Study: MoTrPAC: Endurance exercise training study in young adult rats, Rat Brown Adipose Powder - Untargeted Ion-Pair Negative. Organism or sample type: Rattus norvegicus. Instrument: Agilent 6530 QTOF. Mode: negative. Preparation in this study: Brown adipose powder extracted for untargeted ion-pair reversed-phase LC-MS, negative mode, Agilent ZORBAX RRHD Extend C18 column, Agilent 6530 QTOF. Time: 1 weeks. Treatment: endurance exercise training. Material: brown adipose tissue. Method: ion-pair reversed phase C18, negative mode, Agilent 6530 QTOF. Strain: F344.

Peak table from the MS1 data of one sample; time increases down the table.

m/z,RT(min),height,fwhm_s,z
1115.018,14.15,2.9e3,13,-
1005.010,14.15,2.5e3,9,-
1001.004,14.15,2.3e3,7,-
1015.001,14.15,2.3e3,7,-
959.004,14.15,2.0e3,10,-
1122.970,14.17,4.8e3,16,-
1048.994,14.17,3.5e3,23,-
1074.992,14.17,3.2e3,27,-
1096.995,14.17,3.0e3,28,-
1054.995,14.17,3.0e3,28,-
1046.990,14.17,2.9e3,28,-
1076.995,14.17,2.9e3,31,-
1146.007,14.17,2.8e3,9,1
1042.992,14.17,2.8e3,25,-
1168.994,14.17,2.7e3,9,-
1059.002,14.17,2.5e3,10,1
988.992,14.17,2.2e3,10,-
1162.025,14.17,2.2e3,13,-
391.269,14.17,2.1e3,9,-
1179.001,14.19,3.7e3,25,-
1124.994,14.19,3.6e3,29,-
1140.995,14.19,3.6e3,24,-
1182.999,14.19,3.5e3,27,-
1195.002,14.19,3.5e3,33,-
1112.996,14.19,3.4e3,24,-
1068.991,14.19,3.4e3,24,-
1098.997,14.19,3.4e3,24,-
1050.990,14.19,3.2e3,23,-
1127.009,14.19,3.1e3,14,-
1134.997,14.19,3.1e3,28,-
1080.987,14.19,3.1e3,27,-
1158.997,14.19,3.1e3,30,-
1066.996,14.19,2.9e3,33,-
1008.987,14.19,2.8e3,16,-
1049.010,14.19,2.5e3,11,-
1036.997,14.19,2.5e3,31,-
1004.988,14.19,2.4e3,30,-
1006.983,14.19,2.4e3,12,-
966.992,14.19,2.3e3,33,-
1116.993,14.20,3.6e3,24,-
1016.249,14.20,3.4e3,7,1
1196.997,14.20,3.3e3,28,-
1149.001,14.20,3.2e3,12,1
1164.999,14.20,3.2e3,25,-
1181.016,14.20,3.1e3,13,-
1064.993,14.20,3.1e3,34,-
1090.997,14.20,3.1e3,33,-
1106.993,14.20,3.0e3,25,-
1088.996,14.20,3.0e3,11,-
1143.010,14.20,3.0e3,15,-
1191.005,14.20,2.9e3,35,-
1086.992,14.20,2.8e3,25,-
1180.024,14.20,2.6e3,14,-
1000.988,14.20,2.6e3,22,-
1132.027,14.20,2.6e3,14,-
1064.018,14.20,2.3e3,11,-
969.003,14.20,2.3e3,14,-
1026.011,14.20,2.2e3,10,-
295.121,14.20,1.9e3,9,-
564.268,14.22,8.0e3,5,1
1166.639,14.22,7.3e3,16,-
980.982,14.22,4.0e3,32,-
283.123,14.22,4.0e3,7,-
1160.997,14.22,3.7e3,30,-
1177.002,14.22,3.5e3,33,-
553.275,14.22,3.4e3,5,1
1145.002,14.22,3.4e3,28,-
1172.998,14.22,3.4e3,31,-
1038.987,14.22,3.4e3,31,-
1142.992,14.22,3.3e3,19,-
1088.988,14.22,3.1e3,29,-
1040.992,14.22,3.0e3,30,-
984.978,14.22,3.0e3,35,-
1016.991,14.22,2.6e3,28,-
958.989,14.22,2.1e3,32,-
954.991,14.22,2.0e3,28,-
1128.999,14.24,3.3e3,25,-
1073.001,14.24,3.1e3,16,-
1197.015,14.24,3.1e3,18,-
1097.004,14.24,2.9e3,12,-
995.994,14.24,2.9e3,39,-
1150.024,14.24,2.8e3,12,-
1122.018,14.24,2.5e3,14,-
1031.003,14.24,2.5e3,12,-
964.987,14.24,2.5e3,24,-
1002.993,14.24,2.3e3,30,-
944.984,14.24,2.0e3,14,-
1081.667,14.25,9.5e3,16,-
484.255,14.25,4.8e3,24,-
1181.001,14.25,3.5e3,29,-
1078.993,14.25,3.4e3,28,-
1114.993,14.25,3.3e3,25,-
1172.017,14.25,3.2e3,35,-
1024.007,14.25,2.9e3,9,-
1032.998,14.25,2.9e3,29,-
996.983,14.25,2.8e3,16,-
990.986,14.25,2.7e3,21,-
978.003,14.25,2.0e3,11,-
1124.148,14.25,2.0e3,11,-
960.992,14.25,2.0e3,34,-
1152.998,14.27,3.6e3,25,1
1084.995,14.27,3.3e3,23,-
1189.000,14.27,3.2e3,30,-
1136.999,14.27,3.2e3,25,1
1170.011,14.27,3.1e3,40,-
1150.999,14.27,3.1e3,33,-
1058.995,14.27,3.0e3,22,-
1100.998,14.27,2.9e3,32,1
1034.994,14.27,2.9e3,28,-
1024.991,14.27,2.9e3,24,-
1018.983,14.27,2.2e3,11,-
910.970,14.27,2.2e3,25,-
986.985,14.27,2.1e3,19,-
494.252,14.29,7.8e3,5,-
1196.014,14.29,3.3e3,35,-
516.230,14.29,3.3e3,7,-
1116.015,14.29,3.1e3,17,-
1104.007,14.29,2.9e3,29,1
686.179,14.29,2.7e3,8,-
992.991,14.29,2.7e3,33,-
1014.997,14.29,2.5e3,24,-
771.150,14.29,2.4e3,8,-
856.127,14.29,2.3e3,7,-
940.996,14.29,2.2e3,34,-
937.990,14.29,1.9e3,4,-
434.267,14.30,5.9e3,5,1
992.255,14.30,4.6e3,7,-
1193.005,14.30,3.6e3,27,-
1130.999,14.30,3.4e3,25,1
494.304,14.30,3.4e3,13,-
1126.991,14.30,3.4e3,29,-
1030.004,14.30,3.3e3,24,-
1118.997,14.30,3.2e3,28,1
1069.000,14.30,3.2e3,19,-
1056.003,14.30,3.1e3,35,1
115.916,14.30,3.0e3,46,-
1170.999,14.30,2.9e3,31,-
1070.990,14.30,2.9e3,29,-
942.000,14.30,2.6e3,24,-
931.982,14.30,2.1e3,4,1
456.287,14.30,2.1e3,6,-
825.985,14.30,2.1e3,26,-
950.996,14.30,2.0e3,23,-
316.906,14.32,7.6e3,20,-
231.933,14.32,6.1e3,32,-
868.021,14.32,4.2e3,18,-
1174.995,14.32,3.4e3,16,-
1180.011,14.32,3.3e3,35,-
1182.012,14.32,3.2e3,31,-
1003.995,14.32,3.2e3,21,-
1082.012,14.32,3.1e3,22,-
1163.001,14.32,3.1e3,29,-
1092.995,14.32,3.1e3,21,1
1040.002,14.32,3.1e3,32,-
1010.984,14.32,2.9e3,13,-
1062.989,14.32,2.8e3,17,-
1032.005,14.32,2.8e3,35,-
946.990,14.32,2.6e3,25,-
1030.988,14.32,2.6e3,22,-
1000.006,14.32,2.5e3,23,-
974.988,14.32,2.4e3,30,-
970.988,14.32,2.1e3,25,-
934.996,14.32,2.0e3,20,-
266.200,14.34,5.8e3,4,-
972.231,14.34,5.2e3,7,1
1048.003,14.34,3.7e3,39,-
496.288,14.34,3.6e3,15,-
1072.992,14.34,3.6e3,19,-
329.192,14.34,3.5e3,4,-
1052.000,14.34,3.4e3,32,1
1098.008,14.34,3.2e3,42,-
1156.998,14.34,3.2e3,21,-
1146.986,14.34,3.2e3,14,-
1076.004,14.34,3.1e3,27,-
328.184,14.34,3.1e3,31,-
1114.007,14.34,3.0e3,31,-
1036.006,14.34,3.0e3,29,-
1138.988,14.34,2.9e3,7,-
1160.023,14.34,2.8e3,22,-
998.002,14.34,2.7e3,34,-
1020.985,14.34,2.6e3,14,-
955.998,14.34,2.5e3,34,-
929.992,14.34,2.5e3,24,-
943.997,14.34,2.1e3,32,-
541.372,14.34,2.0e3,4,-
572.287,14.35,6.1e3,31,1
1108.997,14.35,3.8e3,24,1
1124.002,14.35,3.7e3,37,-
1166.999,14.35,3.6e3,32,1
1140.006,14.35,3.5e3,33,-
1130.009,14.35,3.5e3,36,-
1184.996,14.35,3.4e3,25,1
1184.012,14.35,3.3e3,22,-
1160.008,14.35,3.2e3,35,-
1122.006,14.35,3.2e3,36,-
954.003,14.35,3.1e3,24,-
1070.006,14.35,3.1e3,38,-
1188.011,14.35,3.1e3,36,-
1042.004,14.35,3.1e3,39,-
1020.003,14.35,3.0e3,39,-
468.265,14.35,3.0e3,32,-
1008.004,14.35,2.9e3,28,-
967.995,14.35,2.9e3,36,1
498.274,14.35,2.8e3,16,-
1146.019,14.35,2.8e3,24,-
1011.999,14.35,2.7e3,23,-
1028.990,14.35,2.7e3,30,-
965.998,14.35,2.6e3,38,-
901.994,14.35,2.4e3,22,-
988.992,14.35,2.2e3,29,-
986.998,14.35,2.1e3,16,-
560.258,14.35,2.1e3,9,-
556.261,14.35,1.9e3,19,-
983.967,14.37,5.9e3,40,-
1037.985,14.37,5.4e3,29,-
744.924,14.37,4.5e3,4,-
1084.005,14.37,3.4e3,36,-
1044.001,14.37,3.4e3,35,1
1058.003,14.37,3.4e3,19,-
1156.011,14.37,3.3e3,35,-
1034.003,14.37,3.3e3,28,-
1112.008,14.37,3.3e3,29,-
1142.009,14.37,3.3e3,40,-
1128.010,14.37,3.1e3,39,-
1022.991,14.37,3.0e3,32,-
972.001,14.37,2.9e3,29,1
1005.995,14.37,2.9e3,31,-
1078.003,14.37,2.8e3,39,-
1018.005,14.37,2.7e3,33,-
951.995,14.37,2.3e3,33,-
960.000,14.37,2.3e3,36,-
1018.995,14.37,2.2e3,27,-
941.991,14.37,2.2e3,10,-
925.992,14.37,2.1e3,26,1
949.988,14.37,2.1e3,9,-
918.987,14.37,2.0e3,29,-
350.111,14.39,9.4e3,5,-
605.033,14.39,4.9e3,4,-
1116.003,14.39,3.5e3,18,-
1080.007,14.39,3.4e3,35,-
1152.010,14.39,3.2e3,19,-
1082.001,14.39,3.2e3,35,-
1144.009,14.39,3.2e3,36,-
435.084,14.39,3.1e3,4,-
1090.007,14.39,3.1e3,36,-
1074.005,14.39,3.1e3,35,-
1068.006,14.39,3.1e3,34,-
1072.006,14.39,3.0e3,33,-
1146.997,14.39,2.9e3,17,1
990.000,14.39,2.9e3,34,-
1050.006,14.39,2.8e3,34,-
1012.985,14.39,2.7e3,21,-
961.995,14.39,2.6e3,34,1
774.982,14.39,2.6e3,5,-
957.999,14.39,2.5e3,37,-
538.275,14.39,2.5e3,7,-
937.994,14.39,2.5e3,19,1
1032.984,14.39,2.5e3,18,-
567.294,14.40,5.1e3,4,-
1061.997,14.40,3.6e3,32,-
1194.013,14.40,3.5e3,33,-
1198.014,14.40,3.5e3,31,-
1190.011,14.40,3.4e3,32,-
1192.015,14.40,3.3e3,42,-
1158.008,14.40,3.2e3,20,-
1178.013,14.40,3.2e3,32,-
1108.007,14.40,3.2e3,35,-
981.992,14.40,3.2e3,35,-
1010.006,14.40,3.2e3,28,1
1023.999,14.40,3.1e3,27,-
1096.006,14.40,3.1e3,36,-
1018.273,14.40,3.0e3,9,-
1028.005,14.40,2.8e3,33,-
945.997,14.40,2.7e3,31,-
994.001,14.40,2.6e3,40,-
977.989,14.40,2.6e3,25,-
1007.995,14.40,2.5e3,17,-
933.994,14.40,2.3e3,31,-
440.142,14.42,4.0e3,6,1
397.124,14.42,3.7e3,5,-
1045.999,14.42,3.6e3,33,-
1136.008,14.42,3.5e3,29,-
1060.005,14.42,3.4e3,24,-
1118.009,14.42,3.3e3,40,-
1162.012,14.42,3.3e3,27,-
1138.017,14.42,3.3e3,33,-
1088.005,14.42,3.3e3,31,-
1164.010,14.42,3.2e3,42,-
1022.000,14.42,3.2e3,28,-
1086.012,14.42,3.1e3,39,-
1100.011,14.42,3.1e3,34,-
975.994,14.42,2.9e3,22,-
1071.005,14.42,2.7e3,12,-
495.281,14.42,2.2e3,9,-
1020.999,14.42,2.2e3,10,-
503.297,14.44,8.6e3,4,1
976.944,14.44,8.5e3,11,-
948.238,14.44,8.2e3,7,1
1061.912,14.44,6.5e3,10,-
544.259,14.44,5.5e3,25,-
309.141,14.44,5.1e3,13,-
1154.013,14.44,3.4e3,33,-
1176.008,14.44,3.2e3,39,-
1016.002,14.44,3.1e3,32,-
1174.010,14.44,2.9e3,31,-
1014.003,14.44,2.8e3,43,-
919.994,14.44,2.6e3,36,1
947.998,14.44,2.3e3,35,-
996.994,14.44,2.0e3,9,-
891.965,14.45,9.6e3,10,1
520.270,14.45,8.8e3,6,-
787.219,14.45,7.6e3,8,1
872.195,14.45,7.2e3,8,1
617.271,14.45,6.4e3,9,1
957.168,14.45,5.5e3,8,1
595.290,14.45,5.0e3,7,1
1146.886,14.45,4.9e3,11,1
1127.115,14.45,4.2e3,8,1
1126.006,14.45,3.6e3,30,1
1026.005,14.45,3.3e3,26,-
1150.013,14.45,3.3e3,16,-
1166.010,14.45,3.2e3,30,-
1054.003,14.45,3.2e3,35,-
1064.000,14.45,2.8e3,24,-
970.218,14.45,2.4e3,7,-
586.304,14.45,2.0e3,23,-
585.324,14.45,2.0e3,16,-
1095.007,14.45,2.0e3,13,-
130.940,14.47,9.6e3,46,-
503.363,14.47,7.6e3,6,-
702.247,14.47,5.7e3,8,1
1042.140,14.47,5.5e3,8,1
379.142,14.47,5.0e3,8,-
494.311,14.47,4.1e3,18,-
1092.008,14.47,3.6e3,36,-
1066.003,14.47,3.5e3,32,-
1106.008,14.47,3.4e3,38,-
985.996,14.47,2.8e3,32,-
1002.000,14.47,2.6e3,36,-
834.512,14.47,2.5e3,6,-
1008.998,14.47,2.0e3,15,-
1134.010,14.49,3.0e3,43,-
1129.010,14.49,2.1e3,7,-
389.293,14.50,6.8e3,32,-
494.276,14.50,4.4e3,12,-
472.323,14.50,4.0e3,5,-
991.998,14.50,2.7e3,28,-
915.992,14.50,2.0e3,31,-
808.996,14.50,2.0e3,8,-
279.153,14.52,2.8e3,7,-
1184.012,14.52,2.7e3,18,-
1175.000,14.52,2.2e3,9,-
931.994,14.52,1.9e3,18,-
953.012,14.54,3.3e3,8,-
570.308,14.54,2.6e3,26,-
1094.994,14.54,2.0e3,9,-
826.764,14.55,8.0e3,8,-
388.233,14.55,6.8e3,5,-
1122.984,14.55,3.4e3,12,-
498.327,14.55,2.6e3,4,-
632.261,14.55,1.9e3,15,-
489.353,14.57,3.6e3,7,1
981.000,14.57,2.9e3,16,-
1064.006,14.57,2.2e3,9,-
978.004,14.57,2.1e3,12,-
581.316,14.59,6.0e3,5,-
283.231,14.59,3.8e3,5,-
683.236,14.59,3.8e3,8,-
974.263,14.59,3.7e3,7,-
1160.914,14.59,3.1e3,6,-
1009.997,14.59,2.1e3,13,1
990.962,14.60,6.9e3,7,-
529.316,14.60,6.7e3,6,1
1075.948,14.60,5.3e3,5,-
494.317,14.60,3.0e3,9,-
592.310,14.60,3.0e3,6,-
402.286,14.60,2.3e3,20,-
905.984,14.62,7.8e3,9,1
494.285,14.62,4.0e3,18,-
688.205,14.62,2.6e3,5,-
1120.002,14.62,2.5e3,10,-
773.179,14.62,2.3e3,5,-
324.167,14.62,2.3e3,15,-
1160.020,14.62,2.2e3,20,-
892.556,14.62,2.2e3,5,1
808.568,14.64,8.7e3,17,1
227.195,14.64,8.5e3,5,-
505.331,14.64,8.4e3,7,1
745.448,14.64,8.2e3,6,-
279.156,14.64,6.9e3,6,-
767.427,14.64,5.0e3,4,-
518.255,14.64,5.0e3,7,-
398.135,14.64,4.5e3,4,-
754.502,14.64,4.2e3,7,1
527.310,14.64,3.8e3,8,-
489.348,14.64,3.7e3,13,-
280.153,14.64,3.1e3,6,-
483.112,14.64,2.9e3,7,-
394.161,14.64,2.8e3,4,-
653.063,14.64,2.6e3,11,-
